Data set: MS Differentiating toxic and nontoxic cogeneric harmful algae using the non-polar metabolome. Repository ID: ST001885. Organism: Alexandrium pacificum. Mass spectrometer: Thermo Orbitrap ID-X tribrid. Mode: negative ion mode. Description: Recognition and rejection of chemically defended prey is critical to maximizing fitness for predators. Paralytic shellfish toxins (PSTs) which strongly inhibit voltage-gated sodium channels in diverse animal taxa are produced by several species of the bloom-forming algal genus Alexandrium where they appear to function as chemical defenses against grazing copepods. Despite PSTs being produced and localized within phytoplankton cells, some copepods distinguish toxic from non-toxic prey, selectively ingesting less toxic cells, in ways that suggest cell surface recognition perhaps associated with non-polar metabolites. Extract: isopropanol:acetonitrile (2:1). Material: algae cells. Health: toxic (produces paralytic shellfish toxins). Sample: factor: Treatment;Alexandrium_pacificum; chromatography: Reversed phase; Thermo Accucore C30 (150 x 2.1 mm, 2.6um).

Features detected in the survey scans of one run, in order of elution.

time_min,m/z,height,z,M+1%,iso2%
2.25,511.305,3.5e5,-,-,-
2.25,685.398,3.4e5,2,69,-
2.25,974.585,3.1e5,1,80,-
2.25,915.515,3.1e5,1,42,-
2.25,754.407,2.4e5,-,-,-
2.25,731.420,2.2e5,-,-,-
2.25,865.544,2.1e5,-,-,-
2.25,399.275,1.7e5,-,-,-
2.25,503.352,1.7e5,-,-,-
2.26,720.490,6.9e5,-,-,-
2.26,825.444,5.6e5,1,47,-
2.26,641.406,5.4e5,1,46,-
2.26,482.349,4.4e5,-,-,-
2.26,882.574,3.7e5,1,70,-
2.26,553.335,2.7e5,-,-,-
2.26,795.422,2.6e5,-,-,-
2.26,769.453,2.5e5,-,-,-
2.26,627.447,2.5e5,-,-,-
2.26,1033.539,2.4e5,-,-,-
2.26,797.449,2.1e5,-,-,-
2.26,749.427,2.0e5,-,-,-
2.26,782.469,1.6e5,-,-,-
2.27,723.417,4.2e5,-,-,-
2.27,447.308,3.6e5,-,-,-
2.27,511.329,3.0e5,-,-,-
2.27,1365.977,1.9e5,-,-,-
2.27,638.472,1.6e5,-,-,-
2.28,384.312,9.4e5,1,29,-
2.28,299.259,9.3e5,1,19,-
2.28,1335.827,5.2e5,1,80,-
2.28,498.306,3.9e5,-,-,-
2.28,622.417,3.1e5,-,-,-
2.28,378.276,2.7e5,-,-,-
2.28,684.388,2.2e5,-,-,-
2.28,792.400,2.2e5,-,-,-
2.28,752.446,2.1e5,-,-,-
2.29,702.480,2.3e5,-,-,-
2.29,1034.542,2.1e5,-,-,-
2.29,799.464,2.0e5,-,-,-
2.29,837.468,2.0e5,-,-,-
2.29,642.467,1.6e5,-,-,-
2.29,835.441,1.5e5,-,-,-
2.29,553.389,1.5e5,-,-,-
2.29,399.348,1.4e5,-,-,-
2.30,1017.543,6.4e5,1,72,-
2.30,672.388,4.1e5,-,-,-
2.30,569.348,3.5e5,1,45,-
2.30,839.564,2.9e5,-,-,-
2.31,524.360,8.3e5,1,30,-
2.31,541.412,7.8e5,1,36,-
2.31,596.380,7.3e5,-,-,-
2.31,449.364,6.5e5,-,-,-
2.31,569.442,6.3e5,-,-,-
2.31,555.426,5.9e5,1,24,-
2.31,761.461,5.5e5,1,54,-
2.31,741.354,5.3e5,1,36,-
2.31,611.452,5.0e5,-,-,-
2.31,409.263,4.4e5,-,-,-
2.31,540.436,4.3e5,-,-,-
2.31,509.362,4.1e5,-,-,-
2.31,1025.489,3.9e5,-,-,-
2.31,471.333,3.8e5,-,-,-
2.31,989.548,3.8e5,1,65,-
2.31,729.491,3.7e5,-,-,-
2.31,599.452,3.5e5,-,-,-
2.31,729.354,3.4e5,-,-,-
2.31,373.296,3.4e5,-,-,-
2.31,653.427,3.3e5,-,-,-
2.31,709.490,3.0e5,-,-,-
2.31,897.445,2.6e5,-,-,-
2.31,953.146,2.6e5,-,-,-
2.31,379.234,2.5e5,-,-,-
2.31,683.474,2.4e5,-,-,-
2.31,1485.983,2.4e5,-,-,-
2.31,754.462,2.2e5,-,-,-
2.31,467.350,2.1e5,-,-,-
2.31,771.469,2.1e5,-,-,-
2.31,673.432,2.0e5,-,-,-
2.31,767.532,1.9e5,-,-,-
2.31,470.358,1.7e5,-,-,-
2.31,597.364,1.6e5,-,-,-
2.31,409.278,1.5e5,-,-,-
2.31,668.482,1.5e5,-,-,-
2.31,455.375,9.4e5,1,31,-
2.31,437.364,9.3e5,1,44,-
2.31,447.297,7.7e5,-,-,-
2.31,655.474,7.6e5,-,-,-
2.31,425.306,6.1e5,-,-,-
2.31,893.494,4.6e5,1,61,-
2.31,791.397,4.3e5,-,-,-
2.31,695.510,3.8e5,-,-,-
2.31,821.438,3.7e5,-,-,-
2.31,897.533,3.5e5,-,-,-
2.31,449.312,3.3e5,-,-,-
2.31,519.370,3.0e5,-,-,-
2.31,385.296,3.0e5,-,-,-
2.31,667.515,2.9e5,-,-,-
2.31,502.376,2.7e5,-,-,-
2.31,627.484,2.6e5,-,-,-
2.31,725.521,2.5e5,-,-,-
